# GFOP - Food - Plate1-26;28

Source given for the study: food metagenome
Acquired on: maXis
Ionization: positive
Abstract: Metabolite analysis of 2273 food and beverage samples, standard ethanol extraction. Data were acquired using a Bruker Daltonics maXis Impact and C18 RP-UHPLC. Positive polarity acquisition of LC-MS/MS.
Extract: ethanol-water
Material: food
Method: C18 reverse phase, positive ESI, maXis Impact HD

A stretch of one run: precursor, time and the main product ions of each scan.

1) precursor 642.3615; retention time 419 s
122.060 9
140.069 7
152.072 12
170.082 7
188.092 40
206.101 6
220.038 7
294.074 10
339.290 100
340.291 19
540.307 14
541.317 6
558.318 32
559.323 12

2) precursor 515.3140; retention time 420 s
86.097 4
104.107 43
146.981 16
184.073 6
240.101 4
313.274 24
314.278 4
459.248 100
460.252 14
478.261 4
478.330 12
479.331 4
485.775 5
515.315 7

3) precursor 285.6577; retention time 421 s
104.108 55
112.991 33
118.920 21
124.999 12
131.001 26
136.933 35
139.032 18
154.941 29
162.946 29
172.954 14
180.957 19
184.073 100
198.968 17
216.979 15

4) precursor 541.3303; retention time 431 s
86.096 4
104.107 40
146.982 17
184.073 5
339.291 19
340.293 3
475.214 5
485.265 100
486.268 15
504.344 11
505.349 4
511.792 6
512.294 4
541.328 9

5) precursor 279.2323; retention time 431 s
104.108 45
112.990 30
118.921 14
125.000 18
131.001 18
136.930 30
154.943 19
162.946 21
180.956 28
184.073 100
198.967 23
210.967 16
216.977 12
228.977 10

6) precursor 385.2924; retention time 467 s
324.326 12
325.332 5
385.294 100

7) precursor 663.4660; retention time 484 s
184.073 16
622.026 8
663.468 100

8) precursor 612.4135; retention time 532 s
611.429 6
612.415 100
612.859 5
612.913 75

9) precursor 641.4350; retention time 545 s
175.130 6
303.141 19
641.436 100

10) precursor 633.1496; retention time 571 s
223.063 7
224.064 3
225.049 5
225.057 6
285.009 4
299.062 9
301.062 5
355.070 9
356.070 9
357.068 15
358.062 5
361.028 4
373.100 5
633.148 100

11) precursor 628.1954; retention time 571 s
223.063 56
225.043 18
266.999 11
281.052 21
285.009 26
299.061 45
300.061 13
341.019 11
355.071 100
356.071 32
357.069 27
359.031 19
371.102 20
429.087 11

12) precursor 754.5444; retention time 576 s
184.074 2
574.473 1
615.500 2
616.501 1
754.544 100

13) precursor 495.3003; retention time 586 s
494.566 22
495.301 100
495.569 7

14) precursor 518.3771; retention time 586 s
184.071 3
249.067 5
305.131 21
361.193 100
362.196 24
363.202 2
417.256 54
418.255 15
419.268 3
451.369 2
473.317 30
474.326 8
515.405 2

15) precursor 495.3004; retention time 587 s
184.074 3
476.412 4
493.375 3
495.300 100

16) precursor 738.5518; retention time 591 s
184.075 2
576.505 3
599.401 2
601.444 4
602.454 3
738.549 100

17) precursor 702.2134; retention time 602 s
223.065 45
225.045 18
266.997 13
281.052 19
285.009 30
299.063 40
300.062 14
341.019 16
355.070 100
356.070 31
357.071 14
359.030 37
371.101 25
429.089 22

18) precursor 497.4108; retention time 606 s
132.046 4
132.080 5
159.093 37
160.075 59
161.079 4
177.101 31
479.400 7
480.410 6
494.565 100
495.568 63
497.410 4

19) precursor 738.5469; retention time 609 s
95.085 1
107.083 1
123.118 1
133.098 1
161.136 1
262.252 1
263.236 1
304.260 1
335.258 1
597.488 18
598.489 9
599.499 1
736.524 2
738.549 100

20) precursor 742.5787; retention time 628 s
167.050 11
262.252 92
263.253 14
280.262 12
281.054 15
299.061 36
341.016 13
355.072 12
359.033 20
415.040 19
544.508 23
562.521 17
724.573 15
740.561 100

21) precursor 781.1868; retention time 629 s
184.073 6
223.065 8
224.064 4
225.045 5
285.008 5
299.065 9
300.062 6
301.059 5
355.070 17
356.071 12
357.069 16
359.026 4
361.025 6
781.187 100

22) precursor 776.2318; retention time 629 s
184.073 14
223.065 31
281.052 14
285.010 18
299.062 34
341.016 11
355.070 100
356.072 33
357.068 20
359.028 34
371.102 29
372.104 14
429.089 19
430.089 11

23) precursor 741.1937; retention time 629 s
149.046 41
167.054 25
221.085 33
239.096 34
262.253 97
281.052 58
299.062 100
300.064 31
341.018 31
355.071 26
359.028 63
415.037 37
544.510 27
562.524 26

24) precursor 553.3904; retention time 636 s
233.231 4
250.253 7
262.253 55
263.201 7
263.256 6
280.265 10
313.180 100
314.180 17
315.178 7
550.631 66
551.276 5
551.349 9
551.628 30
553.391 54

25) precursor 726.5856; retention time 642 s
184.074 7
233.223 5
245.225 7
262.254 100
263.258 22
280.262 11
284.304 7
516.514 7
528.522 5
546.522 21
547.531 13
685.429 6
708.570 7
709.579 6

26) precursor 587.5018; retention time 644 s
487.406 12
488.414 6
558.017 5
585.483 19
587.502 100

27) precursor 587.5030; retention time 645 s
313.276 5
473.397 5
487.416 10
488.425 5
558.012 11
584.423 5
585.483 22
587.500 100

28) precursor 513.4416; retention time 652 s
130.064 14
132.047 3
132.082 10
142.062 2
148.077 6
159.092 63
160.076 100
161.078 13
177.103 52
178.107 8
495.433 17
496.436 7
510.561 4
513.442 10

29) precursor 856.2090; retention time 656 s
223.066 7
299.062 13
300.059 7
301.060 8
355.070 23
356.071 20
357.067 38
358.072 13
359.029 11
361.029 9
371.101 10
373.100 8
430.090 8
856.208 100

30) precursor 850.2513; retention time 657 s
223.064 25
281.054 11
285.009 14
297.084 13
299.061 29
300.063 12
341.019 14
355.069 100
356.071 38
357.071 20
359.029 28
371.101 35
372.102 17
429.091 28

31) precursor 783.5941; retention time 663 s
109.101 2
135.116 3
151.151 2
247.243 5
265.250 7
266.259 2
339.291 100
340.294 26
341.301 5
373.272 3
603.532 29
604.535 10
605.543 3
781.554 2

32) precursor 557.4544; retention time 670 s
555.479 9
557.454 100

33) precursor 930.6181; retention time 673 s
290.037 3
326.061 7
603.531 4
604.539 4
649.408 3
707.465 3
908.126 3
928.671 4
930.619 100

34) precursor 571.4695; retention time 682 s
569.290 4
569.367 9
569.493 12
571.472 100

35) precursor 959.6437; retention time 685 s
603.534 23
604.537 13
605.541 5
907.780 5
959.641 100

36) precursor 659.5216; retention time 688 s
658.509 2
659.523 100

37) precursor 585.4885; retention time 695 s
282.283 5
583.511 3
585.485 100

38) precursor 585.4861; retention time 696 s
583.499 2
585.485 100

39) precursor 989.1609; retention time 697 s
707.457 3
907.775 4
989.162 100

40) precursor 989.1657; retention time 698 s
881.592 4
908.775 5
989.164 100

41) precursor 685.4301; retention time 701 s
683.520 3
685.436 100

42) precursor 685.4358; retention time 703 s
685.267 1
685.437 100

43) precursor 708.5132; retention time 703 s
439.207 14
440.206 3
495.267 71
496.270 25
551.330 100
552.333 34
553.338 9
607.391 99
608.395 43
609.396 6
663.454 94
664.458 37
665.462 13
705.460 2

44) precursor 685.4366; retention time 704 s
685.436 100

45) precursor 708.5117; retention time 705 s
439.203 10
440.209 3
495.267 65
496.270 22
497.272 3
551.329 99
552.333 34
553.334 6
607.392 100
608.396 44
609.399 8
663.454 92
664.457 41
665.460 9

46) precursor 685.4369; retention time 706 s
685.437 100

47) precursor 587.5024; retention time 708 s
115.966 3
487.413 6
585.485 14
587.502 100

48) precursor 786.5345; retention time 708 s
122.095 7
123.094 8
124.087 100
125.085 14
126.099 3
128.109 5
495.265 9
551.327 12
607.394 6
663.453 11
664.450 3
784.494 3
784.585 3

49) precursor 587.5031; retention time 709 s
585.489 28
587.503 100

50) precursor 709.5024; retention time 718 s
495.272 9
551.327 11
607.384 11
608.392 7
641.514 100
642.515 55
643.517 13
663.446 10
664.454 5
705.788 9
706.131 10
706.462 13
707.584 5

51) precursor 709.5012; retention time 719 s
90.975 4
495.264 5
551.332 8
552.326 2
607.398 6
608.395 3
641.511 100
642.518 46
643.519 13
663.455 5
664.454 4
705.802 6
706.124 4
706.464 6

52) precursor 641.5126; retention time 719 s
331.221 11
639.396 6
641.513 100

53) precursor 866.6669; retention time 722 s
866.543 2
866.669 100

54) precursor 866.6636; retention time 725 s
642.509 2
866.667 100

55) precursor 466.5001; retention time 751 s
242.247 9
466.498 100

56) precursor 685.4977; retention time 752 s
617.512 100
618.513 47
619.511 11
682.564 5

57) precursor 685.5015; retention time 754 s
90.978 5
617.425 4
617.512 100
618.516 37
619.517 9
682.573 4

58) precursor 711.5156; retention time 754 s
90.976 7
401.267 5
643.529 100
644.533 44
645.532 17

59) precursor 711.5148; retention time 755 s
90.977 3
327.229 4
401.267 2
643.392 2
643.528 100
644.529 44
645.534 13

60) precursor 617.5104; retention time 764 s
393.966 20
455.987 17
475.999 20
477.995 30
540.004 100
558.016 21
615.528 18
615.580 27
617.517 92

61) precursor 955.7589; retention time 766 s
603.539 5
657.509 11
658.506 4
951.724 5
952.709 5
953.735 20
955.760 100

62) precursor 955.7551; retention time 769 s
603.534 16
604.540 7
657.504 7
658.510 5
951.719 8
952.736 5
953.617 4
953.740 47
955.758 100

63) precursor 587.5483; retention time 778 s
585.489 14
587.551 100
